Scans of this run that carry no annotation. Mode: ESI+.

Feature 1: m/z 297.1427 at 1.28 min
(101.064, 13),
(121.063, 18),
(139.049, 18),
(174.089, 17),
(178.140, 12),
(183.101, 28),
(197.118, 17),
(209.122, 13),
(227.067, 22),
(252.072, 11),
(261.141, 8),
(276.990, 8),
(278.128, 12),
(279.171, 13),
(297.143, 100)

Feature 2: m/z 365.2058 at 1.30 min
(89.056, 11),
(130.070, 10),
(142.066, 9),
(159.091, 12),
(170.062, 13),
(173.168, 14),
(183.102, 9),
(188.070, 73),
(188.095, 10),
(189.046, 8),
(189.073, 45),
(205.098, 100),
(206.096, 18),
(207.006, 11),
(225.064, 9),
(229.091, 8),
(251.101, 9),
(253.126, 8),
(277.036, 10),
(300.997, 9),
(303.150, 9),
(336.006, 9)

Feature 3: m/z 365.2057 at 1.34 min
(118.064, 11),
(136.077, 10),
(144.076, 9),
(146.024, 13),
(159.097, 14),
(167.077, 8),
(172.079, 11),
(183.098, 8),
(188.045, 19),
(188.071, 100),
(188.135, 8),
(202.075, 11),
(205.097, 88),
(205.129, 10),
(206.097, 24),
(207.063, 8),
(236.085, 8),
(243.058, 8),
(251.104, 11),
(267.070, 8),
(283.131, 9),
(349.137, 9)

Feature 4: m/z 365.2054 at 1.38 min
(109.066, 8),
(118.060, 8),
(119.049, 10),
(146.070, 9),
(155.069, 8),
(159.090, 9),
(167.074, 13),
(169.075, 7),
(173.149, 8),
(183.101, 19),
(187.930, 10),
(188.071, 100),
(188.108, 11),
(189.073, 10),
(197.904, 10),
(205.098, 62),
(207.059, 8),
(223.113, 8),
(251.128, 9),
(255.148, 8),
(307.179, 7),
(319.160, 9)

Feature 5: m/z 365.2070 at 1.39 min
(95.075, 17),
(152.075, 18),
(170.056, 22),
(183.103, 28),
(184.107, 20),
(187.072, 22),
(188.071, 66),
(189.068, 32),
(205.066, 23),
(205.098, 100),
(206.107, 26),
(207.067, 22),
(211.120, 23),
(229.097, 21),
(237.115, 26),
(251.081, 26),
(251.103, 20),
(251.188, 22),
(255.130, 24),
(273.099, 25),
(284.084, 18),
(349.133, 42)

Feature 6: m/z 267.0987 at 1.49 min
(117.091, 11),
(136.070, 15),
(137.062, 15),
(165.064, 18),
(183.094, 12),
(189.048, 11),
(206.074, 24),
(207.119, 12),
(209.119, 17),
(219.016, 17),
(222.077, 16),
(229.125, 20),
(231.163, 7),
(249.061, 15),
(249.086, 47),
(250.175, 14),
(251.102, 9),
(254.849, 5),
(267.101, 100)

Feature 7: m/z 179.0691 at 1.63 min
(97.988, 42),
(125.095, 58),
(151.043, 79),
(155.992, 52),
(159.064, 100),
(159.960, 37),
(161.087, 58),
(179.066, 77)

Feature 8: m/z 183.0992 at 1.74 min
(95.096, 12),
(105.068, 15),
(123.043, 15),
(125.073, 13),
(125.102, 15),
(125.961, 12),
(125.983, 8),
(136.077, 18),
(139.966, 12),
(153.056, 10),
(155.068, 7),
(156.147, 12),
(159.969, 15),
(162.006, 9),
(165.093, 12),
(165.136, 10),
(167.123, 7),
(167.180, 19),
(168.139, 9),
(172.032, 15),
(177.986, 12),
(183.098, 100)

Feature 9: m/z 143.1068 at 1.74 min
(97.066, 33),
(97.099, 22),
(102.964, 20),
(115.078, 25),
(124.975, 42),
(125.055, 18),
(125.976, 29),
(126.989, 30),
(143.105, 100)

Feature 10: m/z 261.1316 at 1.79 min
(134.955, 17),
(137.129, 10),
(139.041, 13),
(143.105, 17),
(151.072, 16),
(153.091, 16),
(156.127, 9),
(159.082, 13),
(177.981, 18),
(183.102, 13),
(188.069, 16),
(191.141, 10),
(207.142, 10),
(217.075, 16),
(224.091, 9),
(225.111, 11),
(225.144, 12),
(243.045, 14),
(243.182, 12),
(244.068, 10),
(248.917, 9),
(261.130, 100)

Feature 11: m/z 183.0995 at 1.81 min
(99.046, 16),
(107.087, 23),
(109.062, 22),
(110.073, 20),
(113.062, 15),
(123.078, 38),
(125.057, 20),
(131.974, 12),
(133.031, 24),
(139.110, 28),
(145.930, 22),
(147.063, 15),
(147.082, 20),
(155.111, 25),
(159.970, 13),
(160.969, 15),
(165.090, 30),
(167.126, 18),
(183.098, 100)

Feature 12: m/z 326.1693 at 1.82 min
(87.048, 23),
(105.064, 19),
(110.073, 18),
(114.091, 17),
(120.081, 18),
(135.080, 20),
(156.071, 17),
(156.085, 17),
(167.085, 17),
(173.066, 24),
(175.120, 16),
(208.161, 19),
(226.036, 16),
(230.159, 16),
(245.102, 22),
(246.160, 18),
(255.123, 20),
(291.129, 18),
(294.185, 21),
(307.231, 24),
(308.178, 17),
(326.170, 100)

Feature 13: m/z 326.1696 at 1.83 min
(112.086, 21),
(120.079, 10),
(130.102, 12),
(139.114, 8),
(156.078, 13),
(159.079, 10),
(166.062, 12),
(201.238, 10),
(223.111, 10),
(225.013, 9),
(227.091, 10),
(257.035, 12),
(269.010, 18),
(282.171, 9),
(285.079, 10),
(293.144, 9),
(306.893, 11),
(307.113, 9),
(307.142, 19),
(314.153, 9),
(324.201, 9),
(326.170, 100)

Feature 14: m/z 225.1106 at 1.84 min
(85.064, 24),
(111.080, 27),
(114.091, 23),
(148.111, 18),
(163.149, 17),
(165.132, 19),
(167.111, 14),
(177.978, 20),
(179.109, 13),
(179.144, 24),
(181.087, 17),
(191.116, 17),
(197.160, 19),
(207.107, 24),
(207.143, 19),
(208.135, 13),
(216.141, 29),
(222.086, 24),
(225.110, 100)

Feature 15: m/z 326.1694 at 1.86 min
(112.086, 10),
(131.085, 10),
(137.018, 11),
(138.101, 12),
(140.053, 11),
(151.082, 13),
(156.079, 11),
(159.077, 15),
(167.067, 19),
(169.112, 11),
(170.118, 12),
(181.079, 11),
(183.057, 10),
(184.095, 10),
(195.101, 12),
(236.177, 13),
(238.100, 15),
(279.228, 11),
(308.127, 11),
(309.142, 12),
(319.937, 12),
(326.171, 100)

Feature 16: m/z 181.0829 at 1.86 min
(91.054, 26),
(106.036, 19),
(107.085, 15),
(121.087, 39),
(123.092, 40),
(125.062, 51),
(139.079, 21),
(141.952, 21),
(142.049, 17),
(151.072, 35),
(159.970, 41),
(169.073, 22),
(177.984, 32),
(178.010, 35),
(181.085, 100)

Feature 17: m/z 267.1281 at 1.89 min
(99.046, 15),
(115.067, 11),
(147.085, 9),
(149.009, 9),
(153.096, 11),
(167.069, 12),
(189.057, 11),
(193.032, 10),
(209.010, 8),
(210.016, 7),
(232.121, 8),
(249.125, 17),
(251.093, 13),
(251.121, 10),
(253.095, 8),
(267.128, 100)

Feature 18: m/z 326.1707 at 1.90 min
(124.050, 21),
(129.091, 26),
(138.104, 34),
(156.077, 36),
(168.075, 21),
(173.074, 28),
(212.061, 23),
(215.143, 28),
(223.144, 21),
(227.112, 23),
(234.147, 22),
(245.083, 26),
(247.121, 25),
(247.134, 36),
(249.172, 24),
(269.007, 28),
(282.181, 24),
(290.206, 22),
(295.152, 26),
(303.098, 26),
(307.130, 24),
(326.171, 100)

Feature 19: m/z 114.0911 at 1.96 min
(101.420, 8),
(114.092, 100)

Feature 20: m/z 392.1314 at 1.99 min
(113.072, 31),
(129.102, 19),
(130.093, 22),
(140.107, 21),
(151.042, 21),
(152.038, 23),
(163.050, 24),
(191.074, 25),
(192.075, 28),
(195.101, 25),
(205.109, 21),
(218.141, 21),
(224.086, 28),
(225.096, 27),
(252.091, 21),
(300.199, 21),
(303.083, 100),
(304.090, 28),
(305.153, 23),
(325.186, 32),
(331.135, 25),
(375.166, 20)

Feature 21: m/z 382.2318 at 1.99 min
(110.070, 25),
(116.067, 25),
(122.046, 27),
(151.104, 25),
(167.071, 23),
(181.081, 27),
(183.098, 75),
(186.051, 27),
(192.028, 34),
(201.124, 22),
(223.095, 100),
(225.165, 29),
(237.133, 30),
(241.068, 22),
(241.108, 26),
(242.182, 25),
(280.130, 25),
(339.185, 23),
(347.677, 36),
(361.207, 25),
(364.225, 43),
(382.232, 85)

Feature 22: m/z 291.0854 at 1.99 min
(86.095, 22),
(99.095, 30),
(106.046, 25),
(123.045, 59),
(124.066, 23),
(130.036, 22),
(130.052, 30),
(132.097, 30),
(139.040, 84),
(141.043, 23),
(145.103, 27),
(151.045, 25),
(159.089, 44),
(166.058, 23),
(175.117, 27),
(176.056, 38),
(189.053, 23),
(207.061, 40),
(249.071, 30),
(272.118, 27),
(273.128, 34),
(291.087, 100)

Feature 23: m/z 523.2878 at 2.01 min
(136.077, 21),
(156.072, 22),
(167.056, 26),
(190.077, 25),
(221.075, 24),
(226.156, 100),
(227.157, 30),
(234.094, 22),
(245.080, 23),
(255.126, 23),
(265.116, 60),
(283.155, 21),
(303.089, 38),
(323.145, 24),
(325.157, 26),
(337.101, 26),
(339.179, 27),
(345.009, 25),
(347.052, 27),
(456.861, 23),
(517.215, 22),
(523.289, 73)

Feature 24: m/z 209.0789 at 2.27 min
(105.036, 12),
(105.070, 13),
(107.052, 11),
(149.062, 9),
(149.091, 13),
(151.079, 10),
(153.092, 13),
(166.069, 13),
(169.083, 14),
(173.071, 12),
(178.066, 7),
(179.013, 9),
(181.084, 10),
(183.083, 12),
(191.105, 7),
(194.052, 20),
(195.059, 10),
(209.078, 100)

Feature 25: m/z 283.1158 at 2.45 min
(97.054, 8),
(113.062, 6),
(119.047, 7),
(120.081, 7),
(139.121, 7),
(159.112, 7),
(161.082, 6),
(165.088, 6),
(169.067, 8),
(179.104, 8),
(187.115, 7),
(189.007, 8),
(190.134, 7),
(193.090, 7),
(205.081, 7),
(211.102, 6),
(238.122, 7),
(251.134, 8),
(264.156, 6),
(265.139, 11),
(267.172, 7),
(283.117, 100)

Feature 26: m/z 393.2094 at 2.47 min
(86.097, 5),
(99.081, 5),
(115.035, 6),
(133.074, 5),
(139.051, 4),
(153.113, 4),
(195.079, 5),
(196.129, 4),
(199.062, 5),
(221.122, 4),
(223.093, 7),
(247.070, 5),
(253.050, 4),
(267.005, 5),
(272.125, 5),
(278.162, 11),
(279.187, 6),
(295.165, 5),
(318.221, 4),
(377.196, 4),
(391.100, 6),
(393.209, 100)

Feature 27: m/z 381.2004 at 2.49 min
(104.085, 32),
(121.100, 27),
(139.052, 25),
(143.107, 26),
(149.098, 36),
(167.072, 25),
(196.070, 28),
(203.095, 26),
(207.061, 29),
(226.143, 26),
(235.070, 24),
(235.098, 29),
(265.114, 29),
(294.177, 34),
(304.128, 36),
(305.158, 26),
(335.134, 32),
(347.142, 34),
(357.945, 37),
(361.173, 29),
(363.194, 53),
(381.206, 100)

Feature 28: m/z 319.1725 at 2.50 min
(99.083, 10),
(109.099, 9),
(135.080, 8),
(141.085, 8),
(149.059, 9),
(151.148, 9),
(158.081, 9),
(167.071, 10),
(188.080, 9),
(191.102, 11),
(192.147, 8),
(202.094, 9),
(203.146, 10),
(211.131, 8),
(219.057, 11),
(235.141, 12),
(245.111, 9),
(249.112, 8),
(263.130, 8),
(282.130, 8),
(317.206, 9),
(319.172, 100)

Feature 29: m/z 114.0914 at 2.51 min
(114.048, 8),
(114.092, 100)

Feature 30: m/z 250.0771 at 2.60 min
(107.052, 57),
(115.040, 57),
(133.088, 43),
(158.121, 43),
(168.108, 43),
(174.099, 79),
(189.098, 64),
(191.069, 72),
(193.062, 52),
(197.151, 45),
(202.069, 55),
(206.089, 43),
(215.141, 69),
(217.131, 52),
(219.017, 47),
(223.135, 41),
(233.130, 41),
(233.175, 41),
(237.026, 47),
(242.074, 40),
(247.082, 43),
(250.077, 100)

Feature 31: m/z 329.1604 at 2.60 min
(91.046, 80),
(99.044, 86),
(102.077, 74),
(102.091, 94),
(103.094, 72),
(107.052, 70),
(124.112, 62),
(127.076, 74),
(137.106, 62),
(143.062, 68),
(150.100, 60),
(166.100, 74),
(173.058, 74),
(185.093, 84),
(193.059, 64),
(201.125, 60),
(224.139, 62),
(269.144, 100),
(269.170, 80),
(275.130, 88),
(323.090, 80),
(327.151, 72)

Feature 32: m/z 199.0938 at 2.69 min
(88.069, 8),
(95.048, 9),
(101.031, 14),
(105.036, 9),
(107.083, 7),
(109.068, 8),
(122.058, 12),
(123.061, 4),
(123.078, 10),
(139.112, 13),
(145.063, 8),
(153.090, 7),
(155.062, 8),
(158.121, 10),
(173.081, 6),
(173.124, 9),
(176.973, 9),
(180.111, 12),
(181.084, 9),
(181.120, 12),
(183.121, 10),
(199.097, 100)

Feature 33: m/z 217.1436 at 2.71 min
(100.893, 29),
(103.071, 32),
(111.044, 32),
(125.099, 40),
(129.055, 24),
(137.060, 41),
(153.069, 24),
(155.071, 100),
(156.070, 38),
(169.062, 33),
(170.149, 22),
(173.081, 24),
(181.060, 22),
(181.089, 33),
(181.125, 26),
(183.137, 21),
(186.092, 26),
(197.106, 22),
(199.099, 20),
(217.145, 85)

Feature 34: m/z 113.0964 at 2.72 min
(113.102, 100)

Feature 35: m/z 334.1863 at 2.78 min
(109.068, 6),
(113.058, 22),
(116.985, 7),
(119.055, 5),
(125.093, 5),
(137.055, 5),
(149.059, 5),
(161.097, 5),
(164.084, 6),
(173.106, 6),
(176.131, 7),
(187.017, 7),
(187.060, 5),
(227.097, 7),
(229.208, 5),
(236.064, 6),
(245.141, 5),
(263.152, 8),
(281.144, 6),
(315.177, 5),
(316.100, 5),
(334.185, 100)

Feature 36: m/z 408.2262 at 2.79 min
(154.996, 38),
(156.102, 37),
(174.097, 40),
(218.159, 46),
(225.144, 44),
(229.193, 47),
(235.159, 37),
(240.089, 42),
(248.160, 37),
(253.091, 53),
(274.106, 49),
(284.201, 37),
(287.183, 37),
(301.180, 35),
(303.157, 48),
(365.246, 38),
(389.138, 43),
(389.224, 37),
(393.194, 35),
(405.259, 44),
(406.207, 44),
(408.224, 100)

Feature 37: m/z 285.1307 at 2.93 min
(82.071, 14),
(98.024, 13),
(99.042, 21),
(125.059, 16),
(137.064, 17),
(147.118, 15),
(152.102, 13),
(157.086, 14),
(163.111, 14),
(169.016, 15),
(180.982, 14),
(189.128, 17),
(193.092, 15),
(202.168, 13),
(207.134, 13),
(211.093, 20),
(239.140, 13),
(240.135, 13),
(249.143, 13),
(249.171, 15),
(283.151, 17),
(285.129, 100)

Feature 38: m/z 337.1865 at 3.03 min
(109.064, 22),
(109.099, 25),
(121.045, 28),
(125.059, 22),
(133.099, 23),
(139.053, 24),
(156.140, 26),
(181.044, 22),
(191.149, 24),
(193.126, 26),
(209.050, 30),
(212.136, 22),
(213.133, 22),
(219.152, 23),
(220.167, 22),
(240.194, 25),
(258.173, 22),
(316.140, 22),
(317.083, 25),
(319.102, 28),
(319.182, 53),
(337.187, 100)

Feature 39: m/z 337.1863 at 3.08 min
(99.079, 15),
(111.080, 15),
(123.080, 19),
(124.077, 14),
(137.064, 15),
(138.127, 14),
(139.111, 19),
(145.090, 16),
(149.098, 14),
(156.079, 18),
(156.134, 22),
(181.131, 14),
(184.106, 18),
(189.128, 15),
(209.119, 13),
(215.108, 14),
(243.104, 15),
(276.170, 20),
(301.170, 16),
(319.177, 37),
(335.193, 17),
(337.184, 100)

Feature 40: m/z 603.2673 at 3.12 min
(167.069, 5),
(169.054, 5),
(178.135, 4),
(205.082, 4),
(209.050, 7),
(227.058, 39),
(230.063, 6),
(235.098, 8),
(245.069, 30),
(246.084, 4),
(263.081, 25),
(264.087, 5),
(266.075, 6),
(281.096, 6),
(345.098, 5),
(347.124, 4),
(415.115, 7),
(415.164, 100),
(416.168, 19),
(417.171, 5),
(433.178, 8),
(600.307, 8)

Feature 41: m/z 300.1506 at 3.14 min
(103.075, 22),
(107.053, 8),
(123.043, 8),
(139.110, 15),
(165.088, 8),
(167.108, 11),
(183.054, 9),
(189.042, 9),
(196.088, 15),
(205.092, 10),
(209.117, 29),
(210.098, 8),
(228.808, 8),
(233.072, 10),
(249.148, 9),
(251.084, 14),
(267.159, 59),
(273.059, 8),
(277.095, 14),
(278.139, 15),
(283.195, 9),
(300.154, 100)

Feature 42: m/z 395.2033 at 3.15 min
(147.085, 12),
(156.052, 14),
(163.111, 12),
(165.062, 14),
(168.072, 14),
(190.121, 12),
(195.998, 15),
(209.079, 22),
(225.106, 12),
(225.135, 13),
(247.107, 12),
(253.120, 12),
(279.129, 11),
(283.151, 12),
(312.179, 14),
(313.151, 15),
(333.230, 11),
(377.224, 13),
(378.239, 13),
(389.185, 15),
(393.220, 21),
(395.204, 100)

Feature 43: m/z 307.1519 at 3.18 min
(85.038, 8),
(86.036, 10),
(95.042, 8),
(113.060, 72),
(114.064, 15),
(119.090, 12),
(141.092, 8),
(147.048, 10),
(167.068, 8),
(167.110, 8),
(180.070, 8),
(180.123, 8),
(195.132, 9),
(241.090, 11),
(242.046, 10),
(272.165, 8),
(279.164, 8),
(287.106, 9),
(289.094, 10),
(291.132, 34),
(292.088, 10),
(307.150, 100)

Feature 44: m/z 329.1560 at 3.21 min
(113.062, 7),
(137.060, 6),
(142.097, 6),
(143.105, 6),
(148.076, 7),
(149.103, 7),
(167.118, 6),
(182.131, 6),
(193.090, 6),
(205.021, 7),
(211.079, 12),
(220.138, 7),
(223.131, 6),
(225.091, 6),
(246.154, 7),
(252.116, 7),
(267.034, 6),
(295.190, 9),
(296.190, 6),
(310.300, 7),
(311.126, 6),
(329.156, 100)

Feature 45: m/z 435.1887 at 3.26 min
(79.048, 26),
(127.072, 30),
(133.056, 26),
(139.050, 44),
(145.068, 29),
(160.991, 27),
(167.069, 38),
(181.048, 52),
(193.032, 28),
(205.090, 36),
(214.128, 29),
(235.100, 46),
(245.087, 31),
(255.104, 29),
(355.122, 38),
(357.121, 29),
(362.129, 29),
(362.182, 28),
(417.148, 28),
(418.162, 27),
(419.183, 33),
(435.192, 100)

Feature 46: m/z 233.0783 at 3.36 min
(109.029, 20),
(125.093, 18),
(147.080, 30),
(173.131, 19),
(179.107, 24),
(187.093, 25),
(197.123, 19),
(199.141, 25),
(208.135, 19),
(215.123, 15),
(215.164, 18),
(215.199, 16),
(217.103, 36),
(233.082, 100)

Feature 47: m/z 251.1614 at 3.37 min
(91.056, 8),
(96.072, 10),
(116.072, 11),
(119.086, 8),
(121.072, 18),
(124.995, 10),
(137.130, 8),
(139.030, 10),
(147.119, 12),
(165.052, 9),
(165.093, 12),
(172.077, 15),
(175.128, 10),
(175.160, 12),
(178.124, 13),
(182.026, 8),
(201.043, 16),
(204.101, 10),
(210.098, 11),
(233.066, 10),
(242.099, 11),
(251.161, 100)

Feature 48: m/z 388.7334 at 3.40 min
(89.060, 41),
(103.076, 100),
(133.087, 76),
(147.101, 86),
(161.060, 15),
(166.088, 15),
(177.112, 44),
(190.082, 14),
(191.127, 15),
(210.113, 27),
(217.106, 15),
(232.124, 14),
(233.069, 28),
(239.141, 20),
(251.076, 16),
(253.160, 16),
(283.167, 17),
(298.167, 15),
(336.196, 14),
(366.196, 40),
(380.222, 52),
(380.729, 41)

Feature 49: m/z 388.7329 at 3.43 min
(89.060, 78),
(89.075, 23),
(103.074, 44),
(114.065, 21),
(131.074, 22),
(133.086, 100),
(147.099, 29),
(153.046, 24),
(159.107, 25),
(160.126, 22),
(167.074, 24),
(177.053, 25),
(177.111, 51),
(182.085, 28),
(197.045, 23),
(215.136, 22),
(228.079, 22),
(249.134, 22),
(261.157, 24),
(262.033, 25),
(335.189, 24),
(380.219, 24)

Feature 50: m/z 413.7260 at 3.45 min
(85.102, 17),
(103.076, 22),
(167.095, 17),
(175.104, 17),
(183.136, 18),
(196.112, 21),
(207.102, 21),
(209.119, 17),
(210.122, 17),
(235.169, 17),
(237.087, 18),
(243.079, 18),
(246.122, 20),
(253.139, 27),
(273.737, 18),
(295.227, 21),
(297.143, 22),
(315.156, 19),
(355.102, 18),
(403.265, 18),
(404.129, 24),
(413.725, 100)

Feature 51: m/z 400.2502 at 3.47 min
(89.060, 48),
(103.075, 100),
(107.072, 11),
(133.087, 79),
(147.102, 42),
(151.045, 10),
(169.086, 10),
(173.099, 16),
(177.110, 22),
(195.125, 12),
(200.126, 11),
(203.087, 10),
(210.082, 10),
(217.122, 10),
(221.137, 13),
(243.152, 16),
(254.160, 10),
(265.170, 13),
(279.214, 11),
(283.174, 12),
(317.150, 10),
(349.196, 16)

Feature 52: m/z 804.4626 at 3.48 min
(193.051, 31),
(201.099, 33),
(202.086, 32),
(249.093, 49),
(286.199, 35),
(307.088, 38),
(314.125, 30),
(327.139, 33),
(343.110, 31),
(407.199, 39),
(410.201, 30),
(435.072, 33),
(435.194, 30),
(437.166, 35),
(438.149, 30),
(445.172, 35),
(453.734, 31),
(457.658, 32),
(520.204, 35),
(546.168, 32),
(800.401, 39),
(804.460, 100)

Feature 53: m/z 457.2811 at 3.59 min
(87.046, 12),
(89.044, 11),
(89.060, 46),
(90.059, 10),
(102.067, 17),
(103.075, 100),
(104.075, 18),
(109.068, 11),
(111.072, 10),
(117.090, 13),
(133.087, 89),
(147.103, 58),
(177.113, 36),
(221.138, 36),
(233.084, 12),
(239.155, 14),
(243.143, 14),
(265.168, 17),
(283.175, 25),
(305.150, 15),
(327.192, 10),
(455.219, 14)

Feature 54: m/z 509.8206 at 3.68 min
(89.059, 36),
(103.076, 100),
(117.092, 14),
(131.063, 12),
(133.086, 84),
(147.101, 35),
(149.132, 19),
(161.119, 13),
(166.097, 24),
(177.111, 51),
(195.114, 13),
(210.114, 15),
(221.137, 28),
(240.149, 12),
(253.165, 18),
(254.139, 13),
(283.171, 17),
(361.863, 15),
(472.119, 12),
(501.810, 14),
(507.239, 13),
(508.268, 17)

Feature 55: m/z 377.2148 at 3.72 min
(89.060, 87),
(103.075, 100),
(115.076, 31),
(124.081, 23),
(133.087, 74),
(135.127, 20),
(140.096, 20),
(144.069, 24),
(147.103, 45),
(149.099, 21),
(155.100, 21),
(162.105, 23),
(177.112, 79),
(217.037, 20),
(221.136, 28),
(245.136, 71),
(263.056, 21),
(283.182, 20),
(287.174, 21),
(357.230, 20),
(359.213, 34),
(375.178, 36)

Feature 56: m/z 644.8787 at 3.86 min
(89.060, 53),
(103.075, 82),
(107.074, 21),
(117.090, 43),
(133.086, 100),
(147.104, 84),
(148.106, 27),
(151.089, 18),
(157.039, 17),
(159.098, 19),
(177.116, 26),
(191.069, 19),
(195.107, 34),
(221.136, 24),
(235.155, 18),
(351.211, 32),
(371.227, 20),
(436.267, 18),
(443.159, 34),
(642.402, 20),
(643.366, 25),
(644.878, 22)

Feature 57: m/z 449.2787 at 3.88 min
(89.059, 62),
(103.076, 100),
(117.093, 17),
(124.080, 23),
(133.086, 46),
(147.101, 28),
(177.111, 60),
(191.137, 16),
(203.096, 20),
(210.111, 23),
(221.139, 27),
(227.131, 17),
(249.146, 23),
(253.164, 17),
(283.176, 24),
(327.201, 20),
(403.221, 22),
(431.229, 20),
(432.229, 19),
(433.268, 21),
(437.234, 16),
(447.231, 21)

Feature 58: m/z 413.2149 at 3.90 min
(109.074, 7),
(167.108, 8),
(173.076, 6),
(184.074, 6),
(217.113, 7),
(217.140, 7),
(219.143, 7),
(221.108, 6),
(239.123, 6),
(243.213, 8),
(246.119, 6),
(253.101, 8),
(259.152, 7),
(287.103, 6),
(295.231, 6),
(298.177, 6),
(303.302, 7),
(375.249, 10),
(377.236, 8),
(393.234, 8),
(393.266, 6),
(413.215, 100)

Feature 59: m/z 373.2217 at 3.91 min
(97.099, 23),
(103.075, 27),
(128.091, 18),
(137.060, 20),
(175.083, 18),
(175.103, 26),
(193.123, 21),
(199.151, 19),
(221.081, 22),
(225.085, 18),
(235.138, 18),
(245.134, 35),
(248.173, 19),
(264.101, 22),
(301.108, 17),
(323.200, 18),
(327.230, 17),
(337.193, 18),
(355.211, 18),
(357.207, 17),
(371.196, 27),
(373.216, 100)

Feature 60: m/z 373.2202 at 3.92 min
(97.103, 65),
(105.068, 87),
(111.079, 78),
(129.096, 87),
(137.058, 85),
(176.060, 67),
(189.106, 100),
(222.139, 72),
(229.145, 76),
(230.174, 80),
(234.104, 67),
(240.132, 65),
(243.188, 76),
(245.064, 74),
(252.116, 76),
(258.109, 70),
(265.108, 80),
(273.059, 74),
(278.087, 70),
(339.218, 67),
(357.137, 83),
(371.131, 85)

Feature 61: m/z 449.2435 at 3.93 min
(83.088, 38),
(123.114, 41),
(164.068, 51),
(171.101, 42),
(177.110, 38),
(189.115, 58),
(202.111, 38),
(221.158, 42),
(225.108, 41),
(235.074, 46),
(308.681, 41),
(309.206, 58),
(328.066, 41),
(335.183, 42),
(360.307, 42),
(360.897, 50),
(410.249, 43),
(413.223, 45),
(413.268, 41),
(429.208, 74),
(447.194, 100),
(447.254, 58)

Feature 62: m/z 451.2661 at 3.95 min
(101.059, 12),
(125.097, 13),
(133.090, 11),
(155.990, 11),
(205.124, 12),
(206.137, 14),
(227.128, 11),
(245.134, 12),
(283.192, 12),
(291.115, 11),
(334.697, 12),
(337.109, 11),
(342.222, 11),
(347.113, 12),
(350.197, 12),
(379.165, 11),
(415.231, 17),
(415.261, 13),
(417.245, 17),
(436.159, 14),
(449.252, 30),
(451.270, 100)

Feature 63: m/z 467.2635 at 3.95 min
(105.072, 26),
(121.038, 27),
(121.065, 34),
(125.099, 28),
(139.107, 28),
(164.109, 26),
(185.077, 27),
(194.105, 28),
(202.100, 26),
(235.074, 28),
(247.101, 27),
(251.124, 66),
(274.126, 28),
(274.149, 27),
(277.122, 75),
(278.167, 28),
(309.153, 100),
(359.190, 30),
(378.142, 29),
(447.225, 28),
(465.259, 90),
(467.262, 84)

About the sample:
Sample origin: Homo sapiens
MS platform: maXis
Preparation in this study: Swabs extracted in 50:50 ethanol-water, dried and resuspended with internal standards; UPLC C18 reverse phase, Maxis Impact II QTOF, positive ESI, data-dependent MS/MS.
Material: skin swab, chest
Method: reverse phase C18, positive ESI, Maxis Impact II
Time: Week 9
Clinical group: healthy
Data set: Lululemon clothes study
Accession: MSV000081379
